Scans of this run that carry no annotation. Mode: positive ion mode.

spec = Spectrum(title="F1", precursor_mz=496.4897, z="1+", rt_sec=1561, mz_values=[384.229, 408.434, 436.198, 438.465, 439.420, 440.269, 450.437, 460.510, 478.396, 479.467], intensity_values=[4, 4, 9, 5, 23, 100, 5, 6, 44, 14])

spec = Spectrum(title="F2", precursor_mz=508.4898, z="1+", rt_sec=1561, mz_values=[507.477, 507.535, 508.397, 508.489, 508.546, 508.599], intensity_values=[28, 1, 5, 100, 2, 1])

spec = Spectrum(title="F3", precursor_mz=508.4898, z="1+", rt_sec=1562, mz_values=[420.396, 434.369, 446.483, 448.336, 450.337, 462.464, 472.440, 473.378, 490.378, 491.434], intensity_values=[4, 4, 4, 11, 4, 5, 10, 3, 100, 16])

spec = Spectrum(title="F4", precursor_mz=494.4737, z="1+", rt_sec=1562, mz_values=[493.371, 493.462, 494.382, 494.473, 494.527, 494.600], intensity_values=[1, 28, 6, 100, 2, 1])

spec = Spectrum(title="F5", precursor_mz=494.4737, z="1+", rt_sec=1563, mz_values=[383.220, 433.405, 434.373, 439.247, 448.383, 458.374, 459.325, 475.481, 476.442, 477.445], intensity_values=[6, 3, 7, 100, 3, 7, 5, 28, 56, 12])

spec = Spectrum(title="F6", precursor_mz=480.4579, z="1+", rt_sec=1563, mz_values=[123.120, 151.134, 420.286, 422.415, 425.179, 434.488, 444.397, 445.350, 462.394, 463.365], intensity_values=[9, 9, 18, 9, 7, 9, 19, 8, 100, 22])

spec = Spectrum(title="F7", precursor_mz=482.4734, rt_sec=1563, mz_values=[481.372, 481.462, 482.308, 482.383, 482.474, 482.577], intensity_values=[3, 34, 1, 12, 100, 1])

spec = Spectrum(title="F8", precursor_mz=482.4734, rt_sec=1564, mz_values=[422.333, 423.286, 424.256, 426.141, 436.485, 446.313, 447.356, 463.541, 464.381, 465.432], intensity_values=[16, 8, 11, 5, 7, 14, 7, 19, 100, 40])

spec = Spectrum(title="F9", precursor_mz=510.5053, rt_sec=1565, mz_values=[509.400, 509.493, 510.324, 510.356, 510.419, 510.505, 510.618], intensity_values=[1, 41, 1, 1, 11, 100, 1])

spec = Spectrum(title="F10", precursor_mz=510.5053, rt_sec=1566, mz_values=[448.374, 450.336, 452.509, 464.497, 474.407, 475.456, 476.514, 492.363, 493.451, 501.533], intensity_values=[6, 14, 9, 5, 13, 8, 5, 100, 37, 5])

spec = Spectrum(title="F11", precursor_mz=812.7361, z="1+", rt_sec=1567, mz_values=[511.741, 513.446, 538.667, 539.502, 541.554, 577.541, 752.822, 794.132, 794.842, 795.845], intensity_values=[2, 100, 3, 36, 1, 17, 1, 4, 13, 2])

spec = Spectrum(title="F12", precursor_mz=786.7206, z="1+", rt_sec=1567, mz_values=[485.363, 512.281, 513.434, 551.473, 698.751, 726.757, 750.693, 768.166, 768.819, 769.731], intensity_values=[3, 2, 100, 12, 2, 3, 2, 8, 24, 3])

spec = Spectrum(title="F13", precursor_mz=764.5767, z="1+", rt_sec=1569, mz_values=[465.334, 493.416, 519.537, 521.577, 547.490, 575.601, 729.734, 745.871, 746.663, 747.702], intensity_values=[55, 65, 15, 14, 24, 35, 16, 42, 100, 53])

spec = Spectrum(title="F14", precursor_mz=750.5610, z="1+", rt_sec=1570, mz_values=[663.664, 687.758, 690.560, 692.569, 705.825, 714.631, 715.721, 731.625, 732.667, 733.707], intensity_values=[10, 15, 20, 11, 12, 20, 16, 64, 100, 39])

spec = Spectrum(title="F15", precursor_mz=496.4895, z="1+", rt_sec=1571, mz_values=[384.146, 439.204, 440.209, 496.489], intensity_values=[1, 1, 4, 100])

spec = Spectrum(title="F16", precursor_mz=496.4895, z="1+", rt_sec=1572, mz_values=[383.163, 384.277, 434.273, 436.264, 438.435, 439.312, 440.237, 460.358, 478.365, 479.390], intensity_values=[4, 4, 3, 9, 4, 22, 100, 5, 52, 16])

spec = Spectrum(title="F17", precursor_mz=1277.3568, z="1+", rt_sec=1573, mz_values=[280.993, 341.118, 355.064, 356.051, 357.134, 429.082, 430.084, 431.174, 503.324, 505.119], intensity_values=[56, 29, 100, 28, 38, 88, 51, 29, 46, 21])

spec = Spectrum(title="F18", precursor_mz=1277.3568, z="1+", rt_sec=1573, mz_values=[280.993, 325.002, 341.014, 342.124, 355.008, 356.004, 429.047, 430.154, 503.043, 504.138], intensity_values=[48, 20, 54, 22, 91, 37, 100, 53, 51, 26])

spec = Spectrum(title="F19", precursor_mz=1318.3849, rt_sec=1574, mz_values=[758.346, 984.959, 1050.023, 1119.019, 1231.657, 1258.125, 1281.253, 1299.160, 1300.177, 1301.111], intensity_values=[18, 21, 18, 28, 35, 21, 25, 18, 100, 26])

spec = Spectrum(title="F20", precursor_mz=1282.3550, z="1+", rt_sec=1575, mz_values=[282.142, 355.094, 356.101, 357.052, 358.161, 430.241, 431.176, 432.136, 505.159, 1264.159], intensity_values=[35, 42, 38, 66, 43, 35, 51, 57, 54, 100])

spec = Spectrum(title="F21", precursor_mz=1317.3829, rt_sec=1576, mz_values=[671.526, 1143.944, 1239.309, 1257.115, 1267.184, 1271.290, 1283.268, 1298.324, 1299.275, 1300.125], intensity_values=[17, 19, 17, 20, 20, 31, 26, 35, 100, 57])

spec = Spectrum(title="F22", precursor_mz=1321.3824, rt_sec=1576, mz_values=[854.494, 1080.884, 1121.397, 1152.936, 1234.129, 1248.951, 1261.355, 1284.868, 1303.128, 1304.269], intensity_values=[16, 13, 14, 13, 16, 12, 41, 13, 100, 41])

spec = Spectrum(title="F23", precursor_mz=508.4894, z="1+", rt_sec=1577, mz_values=[123.165, 434.458, 448.405, 450.488, 462.463, 466.401, 472.431, 473.479, 490.444, 491.338], intensity_values=[4, 4, 11, 5, 5, 3, 15, 4, 100, 17])

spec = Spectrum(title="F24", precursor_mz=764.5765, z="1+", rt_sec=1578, mz_values=[467.536, 491.421, 493.491, 521.462, 549.479, 704.598, 729.738, 745.792, 746.681, 747.702], intensity_values=[19, 19, 40, 22, 52, 15, 17, 52, 100, 46])

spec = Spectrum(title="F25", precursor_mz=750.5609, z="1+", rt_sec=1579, mz_values=[651.535, 663.614, 689.603, 690.709, 704.716, 714.663, 715.656, 731.733, 732.695, 733.729], intensity_values=[8, 13, 12, 24, 7, 18, 18, 64, 100, 34])

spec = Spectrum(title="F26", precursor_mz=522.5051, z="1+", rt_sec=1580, mz_values=[109.102, 522.505], intensity_values=[1, 100])

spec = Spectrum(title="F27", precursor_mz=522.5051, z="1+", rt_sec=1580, mz_values=[123.054, 124.832, 434.254, 462.396, 464.344, 476.371, 486.400, 487.479, 504.418, 505.375], intensity_values=[5, 4, 4, 15, 7, 8, 11, 5, 100, 17])

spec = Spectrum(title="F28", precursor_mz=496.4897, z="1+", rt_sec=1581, mz_values=[383.142, 384.146, 439.205, 440.209, 496.489], intensity_values=[1, 2, 1, 5, 100])

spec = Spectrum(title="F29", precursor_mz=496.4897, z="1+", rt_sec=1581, mz_values=[384.135, 408.488, 436.478, 438.485, 439.382, 440.243, 450.355, 460.420, 478.339, 479.495], intensity_values=[4, 3, 10, 3, 20, 100, 6, 8, 55, 15])

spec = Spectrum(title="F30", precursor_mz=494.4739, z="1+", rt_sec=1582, mz_values=[493.372, 493.462, 494.384, 494.474, 494.602], intensity_values=[2, 32, 5, 100, 1])

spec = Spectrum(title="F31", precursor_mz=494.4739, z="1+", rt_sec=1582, mz_values=[383.172, 433.489, 434.379, 436.382, 439.229, 458.448, 459.422, 475.537, 476.443, 477.356], intensity_values=[6, 5, 10, 6, 100, 10, 5, 36, 64, 13])

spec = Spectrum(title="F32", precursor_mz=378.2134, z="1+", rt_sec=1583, mz_values=[123.120, 304.291, 318.258, 320.279, 332.376, 336.359, 342.310, 343.213, 360.284, 361.242], intensity_values=[10, 5, 14, 5, 5, 8, 9, 5, 100, 31])

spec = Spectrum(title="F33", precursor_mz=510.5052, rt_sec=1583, mz_values=[509.402, 509.493, 510.359, 510.414, 510.505], intensity_values=[1, 37, 1, 12, 100])

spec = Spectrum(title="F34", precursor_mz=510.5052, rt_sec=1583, mz_values=[324.345, 422.308, 450.400, 452.375, 455.249, 464.471, 466.365, 474.453, 492.343, 493.377], intensity_values=[5, 6, 15, 6, 10, 5, 6, 16, 100, 29])

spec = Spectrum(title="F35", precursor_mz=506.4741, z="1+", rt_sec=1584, mz_values=[505.462, 506.330, 506.390, 506.474], intensity_values=[18, 1, 2, 100])

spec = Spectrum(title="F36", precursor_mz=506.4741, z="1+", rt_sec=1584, mz_values=[123.143, 418.411, 444.487, 446.463, 460.548, 464.410, 470.428, 471.414, 488.335, 489.367], intensity_values=[5, 7, 8, 11, 6, 5, 13, 6, 100, 18])

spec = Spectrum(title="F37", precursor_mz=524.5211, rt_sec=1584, mz_values=[523.419, 523.509, 523.565, 523.607, 524.429, 524.520, 524.578, 524.637, 524.661], intensity_values=[2, 45, 1, 1, 12, 100, 1, 1, 1])

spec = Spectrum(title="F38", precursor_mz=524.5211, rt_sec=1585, mz_values=[436.350, 463.832, 464.467, 466.285, 478.433, 488.355, 489.378, 490.455, 506.378, 507.354], intensity_values=[5, 6, 15, 7, 11, 16, 9, 7, 100, 29])

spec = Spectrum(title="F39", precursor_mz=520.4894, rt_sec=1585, mz_values=[519.478, 520.342, 520.405, 520.490], intensity_values=[26, 1, 4, 100])

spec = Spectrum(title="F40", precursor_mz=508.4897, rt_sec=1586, mz_values=[420.470, 434.416, 446.375, 448.396, 462.506, 466.506, 472.386, 473.513, 490.398, 491.362], intensity_values=[5, 5, 3, 13, 6, 2, 12, 3, 100, 15])

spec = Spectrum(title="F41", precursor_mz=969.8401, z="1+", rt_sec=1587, mz_values=[623.512, 624.590, 685.546, 881.969, 909.052, 909.892, 933.959, 951.045, 951.981, 952.838], intensity_values=[10, 9, 52, 8, 10, 17, 15, 75, 100, 13])

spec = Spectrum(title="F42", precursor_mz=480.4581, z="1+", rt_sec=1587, mz_values=[97.101, 109.102, 111.117, 123.117, 480.458], intensity_values=[1, 1, 1, 1, 100])

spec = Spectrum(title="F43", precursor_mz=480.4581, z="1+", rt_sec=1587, mz_values=[109.134, 151.166, 420.402, 422.344, 434.456, 444.226, 445.426, 461.490, 462.412, 463.357], intensity_values=[8, 9, 16, 7, 7, 20, 7, 30, 100, 20])

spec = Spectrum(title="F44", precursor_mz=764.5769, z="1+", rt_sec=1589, mz_values=[493.479, 495.445, 519.490, 704.515, 720.590, 728.692, 729.662, 745.738, 746.674, 747.622], intensity_values=[13, 11, 11, 19, 10, 18, 12, 48, 100, 44])

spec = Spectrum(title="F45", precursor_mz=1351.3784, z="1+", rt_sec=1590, mz_values=[281.012, 340.999, 355.027, 355.989, 357.087, 429.071, 430.043, 431.087, 503.128, 505.119], intensity_values=[36, 51, 100, 73, 44, 90, 61, 36, 30, 36])

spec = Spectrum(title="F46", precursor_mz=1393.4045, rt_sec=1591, mz_values=[1077.633, 1207.065, 1257.374, 1266.211, 1305.618, 1333.413, 1334.226, 1374.533, 1375.350, 1376.197], intensity_values=[19, 20, 17, 17, 20, 40, 23, 43, 100, 31])

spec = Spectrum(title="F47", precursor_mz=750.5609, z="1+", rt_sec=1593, mz_values=[522.327, 663.564, 687.718, 689.794, 690.575, 714.814, 715.764, 731.679, 732.687, 733.764], intensity_values=[8, 10, 6, 9, 12, 13, 13, 41, 100, 25])

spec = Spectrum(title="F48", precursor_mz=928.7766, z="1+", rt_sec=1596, mz_values=[866.908, 867.917, 868.878, 882.858, 891.946, 892.936, 893.997, 909.888, 910.884, 911.752], intensity_values=[6, 10, 14, 5, 9, 14, 4, 78, 100, 15])

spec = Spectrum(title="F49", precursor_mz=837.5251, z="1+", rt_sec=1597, mz_values=[340.038, 445.515, 463.364, 776.996, 777.781, 791.571, 801.137, 818.888, 819.800, 820.705], intensity_values=[9, 45, 77, 7, 7, 11, 9, 58, 100, 17])

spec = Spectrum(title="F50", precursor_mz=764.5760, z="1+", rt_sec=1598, mz_values=[551.530, 701.684, 704.147, 704.824, 706.725, 728.835, 729.673, 745.757, 746.670, 747.637], intensity_values=[14, 7, 8, 12, 6, 13, 18, 35, 100, 46])

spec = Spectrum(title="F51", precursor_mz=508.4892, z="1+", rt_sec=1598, mz_values=[507.477, 508.341, 508.399, 508.489, 508.545, 508.583], intensity_values=[27, 1, 6, 100, 1, 1])

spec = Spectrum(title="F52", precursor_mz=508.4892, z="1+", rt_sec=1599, mz_values=[420.423, 433.455, 444.250, 446.386, 448.316, 462.369, 472.475, 473.368, 490.415, 491.319], intensity_values=[3, 3, 4, 4, 11, 4, 14, 5, 100, 15])

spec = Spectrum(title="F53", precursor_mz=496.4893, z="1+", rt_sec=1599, mz_values=[383.144, 384.146, 439.204, 440.208, 496.489], intensity_values=[1, 2, 1, 6, 100])

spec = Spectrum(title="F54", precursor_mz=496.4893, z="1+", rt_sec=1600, mz_values=[366.297, 408.332, 436.273, 439.290, 440.201, 441.231, 460.396, 462.530, 478.340, 479.317], intensity_values=[4, 4, 10, 14, 100, 4, 6, 3, 53, 17])

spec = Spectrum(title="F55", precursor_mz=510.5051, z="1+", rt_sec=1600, mz_values=[509.400, 509.493, 510.358, 510.416, 510.504], intensity_values=[1, 34, 1, 12, 100])

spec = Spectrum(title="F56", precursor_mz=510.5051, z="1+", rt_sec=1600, mz_values=[422.348, 448.493, 450.387, 452.208, 455.368, 464.513, 474.435, 475.320, 492.369, 493.378], intensity_values=[4, 4, 23, 5, 5, 6, 9, 8, 100, 33])

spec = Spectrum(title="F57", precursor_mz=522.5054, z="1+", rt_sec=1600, mz_values=[109.102, 111.117, 522.505], intensity_values=[1, 1, 100])

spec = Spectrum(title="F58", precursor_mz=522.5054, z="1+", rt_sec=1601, mz_values=[123.155, 350.393, 448.436, 462.321, 464.395, 476.367, 486.373, 487.455, 504.365, 505.349], intensity_values=[3, 3, 3, 20, 5, 3, 14, 5, 100, 16])

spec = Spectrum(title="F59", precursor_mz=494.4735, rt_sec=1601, mz_values=[493.372, 493.462, 494.383, 494.474, 494.530, 494.563, 494.603], intensity_values=[1, 36, 6, 100, 2, 1, 1])

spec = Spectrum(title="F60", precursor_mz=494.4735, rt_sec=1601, mz_values=[383.187, 434.360, 436.368, 437.330, 439.169, 458.390, 459.433, 475.429, 476.401, 477.456], intensity_values=[6, 7, 4, 4, 100, 9, 4, 25, 60, 11])

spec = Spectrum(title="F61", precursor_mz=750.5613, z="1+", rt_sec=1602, mz_values=[651.639, 663.686, 690.702, 697.615, 713.773, 714.760, 715.713, 731.717, 732.672, 733.722], intensity_values=[7, 7, 18, 7, 8, 9, 16, 65, 100, 34])

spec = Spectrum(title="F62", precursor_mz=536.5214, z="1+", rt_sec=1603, mz_values=[535.424, 535.509, 536.329, 536.434, 536.520], intensity_values=[1, 36, 1, 8, 100])

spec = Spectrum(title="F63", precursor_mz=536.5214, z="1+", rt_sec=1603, mz_values=[280.869, 462.405, 476.407, 478.517, 490.484, 494.575, 500.419, 501.441, 518.380, 519.438], intensity_values=[3, 3, 9, 4, 4, 3, 9, 5, 100, 10])

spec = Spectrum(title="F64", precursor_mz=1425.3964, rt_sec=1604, mz_values=[324.968, 326.983, 340.949, 355.071, 356.028, 429.010, 430.081, 503.109, 504.137, 1390.425], intensity_values=[11, 9, 50, 80, 27, 100, 45, 36, 28, 11])

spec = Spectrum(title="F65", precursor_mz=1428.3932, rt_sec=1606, mz_values=[340.974, 342.108, 355.067, 356.090, 357.178, 428.986, 430.190, 431.148, 504.272, 505.193], intensity_values=[44, 33, 76, 59, 66, 100, 60, 72, 40, 47])

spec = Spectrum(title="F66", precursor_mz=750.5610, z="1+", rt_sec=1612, mz_values=[651.610, 663.633, 687.710, 689.736, 690.660, 714.670, 715.721, 731.641, 732.635, 733.570], intensity_values=[6, 11, 12, 9, 12, 16, 18, 53, 100, 44])

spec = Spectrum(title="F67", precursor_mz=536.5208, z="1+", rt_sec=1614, mz_values=[123.118, 536.521], intensity_values=[1, 100])

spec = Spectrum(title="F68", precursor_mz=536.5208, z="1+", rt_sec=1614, mz_values=[448.422, 476.450, 478.411, 490.436, 494.525, 500.395, 501.484, 517.505, 518.514, 519.508], intensity_values=[5, 12, 5, 6, 5, 13, 5, 11, 100, 16])

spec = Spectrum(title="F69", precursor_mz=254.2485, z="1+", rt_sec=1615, mz_values=[100.124, 137.110, 155.120, 168.202, 179.029, 194.117, 196.074, 197.141, 236.146, 237.173], intensity_values=[55, 39, 23, 22, 14, 29, 27, 22, 100, 29])

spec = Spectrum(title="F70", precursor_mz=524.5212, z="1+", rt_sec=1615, mz_values=[523.421, 523.509, 524.370, 524.430, 524.520], intensity_values=[2, 37, 1, 12, 100])

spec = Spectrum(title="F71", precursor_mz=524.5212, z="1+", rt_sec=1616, mz_values=[394.290, 450.443, 462.457, 464.345, 465.445, 488.383, 489.311, 505.813, 506.472, 507.444], intensity_values=[4, 7, 5, 20, 4, 10, 7, 12, 100, 34])

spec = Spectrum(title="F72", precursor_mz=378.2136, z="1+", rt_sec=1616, mz_values=[99.138, 318.253, 320.197, 321.223, 332.284, 336.252, 342.209, 359.323, 360.231, 361.145], intensity_values=[5, 21, 5, 5, 6, 5, 6, 5, 100, 16])

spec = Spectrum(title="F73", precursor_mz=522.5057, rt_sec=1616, mz_values=[97.101, 109.101, 522.504], intensity_values=[1, 1, 100])

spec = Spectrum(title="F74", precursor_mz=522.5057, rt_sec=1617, mz_values=[392.222, 434.387, 460.543, 462.482, 463.462, 464.409, 476.558, 486.328, 504.401, 505.401], intensity_values=[4, 5, 3, 16, 4, 9, 4, 13, 100, 15])

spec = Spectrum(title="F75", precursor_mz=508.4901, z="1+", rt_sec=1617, mz_values=[109.102, 508.489], intensity_values=[1, 100])

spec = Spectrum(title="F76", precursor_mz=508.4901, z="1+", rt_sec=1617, mz_values=[420.375, 434.436, 448.455, 450.439, 462.473, 464.342, 472.398, 473.347, 490.426, 491.399], intensity_values=[3, 3, 9, 5, 4, 3, 13, 3, 100, 13])

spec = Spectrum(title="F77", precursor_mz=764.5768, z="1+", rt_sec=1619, mz_values=[702.849, 703.974, 704.687, 728.513, 729.579, 735.475, 736.666, 745.659, 746.648, 747.702], intensity_values=[8, 10, 16, 10, 15, 7, 9, 34, 100, 26])

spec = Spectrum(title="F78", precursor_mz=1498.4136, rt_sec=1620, mz_values=[324.997, 326.954, 341.026, 355.009, 415.016, 428.200, 429.035, 503.063, 1464.515, 1479.766], intensity_values=[21, 6, 36, 76, 11, 6, 100, 53, 8, 6])

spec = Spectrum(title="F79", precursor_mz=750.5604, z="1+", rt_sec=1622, mz_values=[662.922, 672.604, 676.620, 687.775, 690.735, 714.597, 715.616, 731.582, 732.619, 733.651], intensity_values=[11, 7, 13, 9, 12, 10, 16, 66, 100, 42])

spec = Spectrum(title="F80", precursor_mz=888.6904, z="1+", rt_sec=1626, mz_values=[95.086, 123.117, 173.133, 177.165, 184.074, 191.180, 259.245, 364.446, 475.362, 870.824], intensity_values=[4, 6, 4, 5, 100, 2, 3, 2, 5, 6])

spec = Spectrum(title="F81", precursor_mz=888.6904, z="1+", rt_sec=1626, mz_values=[800.791, 828.041, 828.830, 842.874, 851.998, 852.819, 853.789, 869.835, 870.763, 871.761], intensity_values=[6, 8, 12, 6, 7, 14, 11, 56, 100, 15])

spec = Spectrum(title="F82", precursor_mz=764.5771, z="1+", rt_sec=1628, mz_values=[634.797, 686.723, 703.881, 704.678, 705.825, 728.481, 729.546, 745.661, 746.639, 747.609], intensity_values=[7, 5, 6, 17, 5, 10, 16, 40, 100, 34])

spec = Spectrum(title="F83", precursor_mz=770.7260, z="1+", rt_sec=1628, mz_values=[469.440, 497.483, 682.700, 710.720, 712.624, 726.705, 728.816, 734.707, 752.665, 753.695], intensity_values=[5, 9, 6, 12, 6, 4, 4, 8, 100, 15])

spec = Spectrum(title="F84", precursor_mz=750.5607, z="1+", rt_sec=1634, mz_values=[663.671, 687.683, 689.722, 690.688, 714.671, 715.802, 716.683, 731.598, 732.605, 733.680], intensity_values=[12, 8, 11, 17, 13, 14, 8, 52, 100, 32])

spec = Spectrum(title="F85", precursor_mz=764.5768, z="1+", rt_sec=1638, mz_values=[597.670, 646.461, 690.614, 704.633, 722.572, 728.520, 729.781, 745.851, 746.735, 747.702], intensity_values=[7, 8, 12, 29, 8, 24, 12, 58, 100, 32])

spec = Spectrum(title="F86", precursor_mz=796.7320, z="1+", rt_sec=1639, mz_values=[496.462, 497.465, 522.505, 523.518, 524.504, 525.500, 550.553, 551.534, 579.543, 778.692], intensity_values=[44, 50, 78, 99, 76, 74, 80, 100, 47, 43])

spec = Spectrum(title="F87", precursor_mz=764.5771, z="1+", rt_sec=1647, mz_values=[352.934, 623.667, 674.486, 704.010, 706.645, 728.830, 729.740, 745.986, 746.694, 747.604], intensity_values=[12, 10, 13, 13, 11, 16, 18, 85, 100, 37])

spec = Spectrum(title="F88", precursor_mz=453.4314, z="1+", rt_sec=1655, mz_values=[109.141, 123.146, 141.133, 179.145, 197.120, 297.345, 393.240, 417.413, 434.397, 435.354], intensity_values=[17, 23, 17, 20, 66, 26, 21, 22, 19, 100])

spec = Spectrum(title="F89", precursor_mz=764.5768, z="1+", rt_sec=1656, mz_values=[597.489, 688.637, 704.594, 706.785, 720.530, 728.749, 729.732, 745.676, 746.694, 747.727], intensity_values=[5, 4, 20, 8, 6, 16, 23, 40, 100, 19])

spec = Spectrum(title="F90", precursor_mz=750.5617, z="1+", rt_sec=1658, mz_values=[632.647, 661.615, 663.437, 689.840, 690.726, 714.595, 715.572, 731.624, 732.685, 733.591], intensity_values=[14, 10, 14, 13, 17, 18, 19, 58, 100, 33])

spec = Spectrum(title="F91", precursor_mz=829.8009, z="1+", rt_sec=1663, mz_values=[95.086, 109.101, 123.117, 135.117, 225.222, 254.287, 272.297, 299.260, 523.474, 570.549], intensity_values=[6, 5, 3, 3, 12, 2, 9, 2, 39, 100])

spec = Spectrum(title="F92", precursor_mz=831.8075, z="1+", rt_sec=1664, mz_values=[523.542, 524.530, 525.527, 569.725, 570.696, 571.607, 572.575, 575.563, 813.909, 814.802], intensity_values=[8, 25, 21, 3, 29, 83, 100, 3, 6, 8])

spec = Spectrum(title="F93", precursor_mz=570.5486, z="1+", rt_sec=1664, mz_values=[135.038, 149.074, 207.128, 225.163, 254.319, 272.301, 299.244, 328.355, 496.531, 552.534], intensity_values=[10, 8, 5, 50, 22, 100, 15, 15, 10, 6])

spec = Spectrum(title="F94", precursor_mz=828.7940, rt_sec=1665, mz_values=[95.086, 109.101, 121.101, 225.222, 271.292, 299.258, 523.474, 524.475, 569.543, 600.501], intensity_values=[3, 2, 2, 6, 4, 2, 37, 2, 100, 2])

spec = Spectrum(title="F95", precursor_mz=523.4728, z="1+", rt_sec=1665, mz_values=[95.086, 97.101, 109.102, 111.117, 123.117, 137.133, 151.149, 211.206, 225.222, 523.469], intensity_values=[67, 16, 44, 13, 26, 14, 6, 9, 30, 100])

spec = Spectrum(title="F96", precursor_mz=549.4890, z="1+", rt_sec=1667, mz_values=[95.086, 97.101, 109.102, 111.117, 121.102, 123.117, 135.117, 137.133, 211.206, 549.485], intensity_values=[66, 33, 44, 17, 25, 29, 25, 14, 14, 100])

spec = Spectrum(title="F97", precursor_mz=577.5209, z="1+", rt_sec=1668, mz_values=[95.086, 97.102, 109.102, 111.117, 121.102, 123.117, 135.117, 239.238, 265.254, 577.518], intensity_values=[47, 25, 32, 11, 18, 17, 18, 14, 19, 100])

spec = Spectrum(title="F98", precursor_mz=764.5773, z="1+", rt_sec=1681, mz_values=[482.331, 507.602, 646.607, 704.571, 706.730, 728.829, 729.642, 745.815, 746.750, 747.821], intensity_values=[5, 4, 5, 13, 6, 8, 12, 49, 100, 19])

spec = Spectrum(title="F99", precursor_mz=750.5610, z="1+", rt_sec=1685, mz_values=[689.633, 690.600, 697.711, 704.639, 713.602, 714.717, 715.677, 731.659, 732.657, 733.574], intensity_values=[10, 13, 6, 6, 6, 18, 15, 56, 100, 31])

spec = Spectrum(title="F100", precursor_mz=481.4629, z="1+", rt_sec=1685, mz_values=[109.144, 123.108, 197.136, 225.047, 421.339, 435.311, 445.438, 462.324, 463.357, 464.306], intensity_values=[11, 9, 20, 24, 18, 19, 17, 18, 100, 11])

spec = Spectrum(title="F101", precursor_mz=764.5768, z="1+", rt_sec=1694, mz_values=[597.669, 689.730, 704.238, 728.682, 729.625, 730.571, 732.945, 745.691, 746.607, 747.579], intensity_values=[10, 12, 16, 17, 14, 10, 9, 41, 100, 30])

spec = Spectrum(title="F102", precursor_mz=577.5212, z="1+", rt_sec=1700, mz_values=[95.086, 97.102, 109.102, 111.117, 121.102, 123.117, 135.117, 239.238, 265.254, 577.517], intensity_values=[71, 40, 52, 18, 31, 28, 30, 16, 21, 100])

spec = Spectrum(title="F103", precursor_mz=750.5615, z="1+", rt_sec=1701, mz_values=[662.394, 663.513, 689.600, 690.544, 706.337, 714.615, 715.584, 731.658, 732.653, 733.579], intensity_values=[11, 16, 11, 21, 9, 23, 21, 78, 100, 38])

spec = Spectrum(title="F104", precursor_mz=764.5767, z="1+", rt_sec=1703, mz_values=[606.575, 686.660, 704.539, 706.571, 718.787, 728.665, 729.714, 745.887, 746.659, 747.623], intensity_values=[5, 5, 13, 5, 6, 8, 18, 33, 100, 42])

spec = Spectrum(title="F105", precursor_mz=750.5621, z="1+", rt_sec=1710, mz_values=[663.503, 689.637, 690.616, 706.666, 713.641, 714.733, 715.627, 731.604, 732.601, 733.532], intensity_values=[8, 8, 15, 7, 9, 20, 14, 67, 100, 38])

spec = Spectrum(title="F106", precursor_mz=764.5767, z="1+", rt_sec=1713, mz_values=[690.762, 702.717, 704.581, 705.843, 728.779, 729.755, 745.172, 745.952, 746.680, 747.706], intensity_values=[9, 7, 12, 8, 14, 13, 8, 47, 100, 35])

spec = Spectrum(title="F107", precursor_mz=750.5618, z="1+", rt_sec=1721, mz_values=[663.427, 673.676, 689.428, 690.614, 713.599, 714.615, 715.582, 731.651, 732.631, 733.467], intensity_values=[12, 7, 11, 18, 9, 18, 16, 68, 100, 47])

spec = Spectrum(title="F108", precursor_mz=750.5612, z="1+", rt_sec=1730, mz_values=[663.643, 675.564, 689.710, 690.551, 704.902, 714.462, 715.561, 731.549, 732.630, 733.651], intensity_values=[6, 6, 7, 6, 7, 15, 16, 42, 100, 26])

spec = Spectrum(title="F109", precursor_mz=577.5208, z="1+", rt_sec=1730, mz_values=[95.086, 97.101, 109.102, 111.117, 121.102, 123.117, 135.117, 239.238, 265.254, 577.515], intensity_values=[44, 24, 34, 12, 17, 20, 15, 15, 18, 100])

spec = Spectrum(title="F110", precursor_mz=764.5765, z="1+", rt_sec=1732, mz_values=[675.605, 704.507, 706.693, 727.824, 728.721, 729.724, 735.560, 745.760, 746.641, 747.716], intensity_values=[5, 15, 6, 6, 19, 7, 5, 35, 100, 21])

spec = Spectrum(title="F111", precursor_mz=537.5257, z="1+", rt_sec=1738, mz_values=[141.149, 155.094, 169.081, 225.268, 281.170, 297.288, 477.473, 501.459, 519.307, 520.433], intensity_values=[14, 15, 13, 23, 49, 26, 19, 21, 100, 14])

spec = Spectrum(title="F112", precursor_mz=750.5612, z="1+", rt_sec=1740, mz_values=[517.464, 663.490, 687.741, 689.770, 690.619, 714.480, 715.633, 731.670, 732.674, 733.567], intensity_values=[10, 13, 10, 10, 24, 31, 20, 59, 100, 46])

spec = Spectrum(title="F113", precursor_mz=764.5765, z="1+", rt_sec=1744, mz_values=[703.667, 704.664, 706.398, 718.678, 720.653, 728.564, 729.615, 745.661, 746.635, 747.605], intensity_values=[8, 17, 11, 8, 8, 17, 15, 33, 100, 37])

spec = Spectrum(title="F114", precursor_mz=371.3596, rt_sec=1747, mz_values=[161.153, 162.172, 235.200, 244.245, 245.223, 259.219, 260.270, 261.255, 275.289, 353.225], intensity_values=[57, 62, 54, 93, 100, 81, 58, 74, 54, 100])

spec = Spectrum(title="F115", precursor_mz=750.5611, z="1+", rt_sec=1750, mz_values=[661.809, 662.880, 689.688, 690.558, 691.703, 714.567, 715.669, 731.583, 732.631, 733.586], intensity_values=[8, 8, 12, 12, 7, 19, 12, 58, 100, 24])

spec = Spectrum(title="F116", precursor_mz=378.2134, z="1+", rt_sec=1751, mz_values=[123.083, 304.257, 318.285, 320.216, 332.278, 336.341, 342.236, 343.219, 360.194, 361.276], intensity_values=[10, 6, 17, 6, 7, 6, 15, 6, 100, 20])

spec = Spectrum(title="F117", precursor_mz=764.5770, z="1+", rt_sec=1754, mz_values=[663.465, 676.512, 703.688, 704.609, 706.676, 728.613, 730.772, 745.664, 746.581, 747.647], intensity_values=[7, 5, 10, 26, 11, 17, 6, 28, 100, 40])

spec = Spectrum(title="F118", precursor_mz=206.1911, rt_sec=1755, mz_values=[95.102, 135.121, 136.129, 149.175, 150.108, 162.132, 163.139, 164.211, 188.121, 189.193], intensity_values=[9, 15, 12, 19, 10, 13, 13, 64, 100, 37])

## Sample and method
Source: Homo sapiens
Mass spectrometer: LTQ Orbitrap Velos
Preparation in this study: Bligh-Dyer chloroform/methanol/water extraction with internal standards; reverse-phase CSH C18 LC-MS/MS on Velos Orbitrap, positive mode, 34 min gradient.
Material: cells
Strain: HEK293T-ACE2
Treatment: SARS-CoV-2 infection (USA-WA1/2020)
Time: 24 h
Project: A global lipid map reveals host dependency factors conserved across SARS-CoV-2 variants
